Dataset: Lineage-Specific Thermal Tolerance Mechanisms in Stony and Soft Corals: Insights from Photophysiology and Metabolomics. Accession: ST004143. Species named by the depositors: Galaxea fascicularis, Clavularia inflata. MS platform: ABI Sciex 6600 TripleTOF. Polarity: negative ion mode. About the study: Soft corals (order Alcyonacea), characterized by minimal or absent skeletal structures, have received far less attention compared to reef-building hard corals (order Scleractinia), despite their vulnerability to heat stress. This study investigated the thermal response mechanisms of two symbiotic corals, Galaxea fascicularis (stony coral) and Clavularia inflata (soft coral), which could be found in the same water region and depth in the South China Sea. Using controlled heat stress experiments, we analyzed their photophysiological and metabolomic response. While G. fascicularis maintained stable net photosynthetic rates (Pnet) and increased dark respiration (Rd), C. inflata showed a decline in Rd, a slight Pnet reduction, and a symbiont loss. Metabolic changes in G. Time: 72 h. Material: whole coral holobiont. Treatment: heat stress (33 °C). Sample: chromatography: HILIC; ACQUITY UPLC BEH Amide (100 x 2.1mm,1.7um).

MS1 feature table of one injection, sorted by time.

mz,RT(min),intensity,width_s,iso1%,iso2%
99.020,5.36,9.9e6,3,-,-
79.030,5.36,5.4e6,44,-,-
313.115,5.36,2.6e6,4,13,-
174.041,5.36,1.3e6,7,-,-
242.044,5.36,1.2e6,3,-,-
420.136,5.36,9.9e5,4,-,-
308.061,5.36,9.7e5,11,-,-
327.087,5.36,9.1e5,6,-,-
477.173,5.36,6.6e5,3,-,-
275.062,5.36,6.1e5,4,-,-
207.051,5.37,9.7e5,8,-,-
393.114,5.37,5.2e5,5,-,-
415.095,5.38,9.8e5,7,29,-
124.040,5.38,7.5e5,34,-,-
154.018,5.39,1.6e6,3,-,-
117.021,5.39,1.4e6,42,-,-
243.008,5.39,1.3e6,3,-,-
491.079,5.39,7.5e5,11,42,-
124.052,5.40,2.6e6,32,-,-
390.063,5.40,7.0e5,16,-,-
106.041,5.41,7.7e6,18,-,-
175.025,5.41,3.7e6,7,7,-
80.917,5.41,9.1e5,5,-,-
78.919,5.41,7.4e5,5,-,-
112.015,5.42,3.7e6,12,-,-
205.000,5.42,2.3e6,39,-,-
359.968,5.42,1.1e6,3,-,-
164.022,5.42,5.5e5,5,-,-
298.060,5.43,6.0e6,3,10,-
384.046,5.43,1.4e6,17,-,-
286.093,5.43,1.2e6,3,-,-
185.082,5.43,7.8e5,5,-,-
369.070,5.43,6.1e5,17,-,-
141.092,5.43,5.1e5,3,-,-
368.069,5.46,1.4e6,17,-,-
87.020,5.47,5.2e6,7,-,-
155.002,5.47,5.9e5,13,-,-
187.098,5.48,7.1e6,3,10,-
188.057,5.48,6.0e5,7,-,-
101.024,5.50,1.8e6,11,-,-
248.971,5.50,7.8e5,4,-,-
253.019,5.50,7.4e5,5,-,-
137.987,5.51,1.3e6,3,-,-
240.019,5.51,9.2e5,3,-,-
374.992,5.51,7.3e5,12,-,-
99.020,5.52,1.0e7,4,-,-
259.013,5.52,1.2e6,3,-,-
134.895,5.54,1.8e6,3,-,-
114.934,5.54,6.5e5,5,-,-
136.892,5.54,5.9e5,3,-,-
245.043,5.55,4.5e6,3,-,-
359.015,5.55,2.1e6,11,-,-
195.906,5.55,1.5e6,5,-,-
172.958,5.55,1.3e6,14,-,-
117.929,5.55,1.2e6,6,-,-
343.037,5.55,1.2e6,11,-,-
377.086,5.55,9.2e5,3,-,-
154.947,5.55,6.9e5,13,-,-
192.911,5.55,5.6e5,5,-,-
196.904,5.55,5.2e5,7,-,-
272.883,5.55,5.1e5,4,-,-
341.109,5.57,4.5e6,3,13,-
283.029,5.57,9.4e5,13,-,-
404.105,5.57,7.3e5,3,-,-
301.141,5.59,3.7e6,3,14,-
320.092,5.59,5.6e5,3,-,-
283.130,5.59,5.3e5,3,-,-
211.082,5.60,8.5e5,5,-,-
73.029,5.60,8.4e5,8,-,-
494.957,5.61,6.1e5,16,-,-
99.009,5.62,1.1e6,16,-,-
93.009,5.64,5.6e6,8,-,-
685.161,5.64,6.7e5,4,-,-
157.062,5.64,5.7e5,7,-,-
180.064,5.65,2.0e6,3,-,-
165.019,5.66,5.2e6,4,8,-
684.736,5.66,6.4e5,7,-,-
121.030,5.68,1.7e6,4,-,-
726.747,5.68,8.1e5,7,25,63
646.799,5.68,6.0e5,8,-,-
137.997,5.68,5.8e5,7,-,-
236.861,5.69,8.0e6,7,-,-
392.880,5.69,3.2e6,8,8,30
334.838,5.69,3.1e6,7,-,-
350.869,5.69,2.8e6,7,6,27
252.893,5.69,2.6e6,7,-,-
588.834,5.69,1.6e6,8,18,52
114.980,5.69,1.6e6,7,-,-
238.859,5.69,1.5e6,7,-,-
546.824,5.69,1.3e6,8,-,-
448.847,5.69,1.3e6,9,-,-
644.801,5.69,1.1e6,8,-,-
432.815,5.69,1.0e6,7,-,-
628.770,5.69,9.5e5,7,-,-
530.792,5.69,7.6e5,7,-,-
292.828,5.69,7.1e5,7,-,-
158.970,5.69,6.7e5,7,-,-
254.891,5.69,6.0e5,6,-,-
766.682,5.69,5.9e5,7,-,-
450.845,5.69,5.6e5,7,-,-
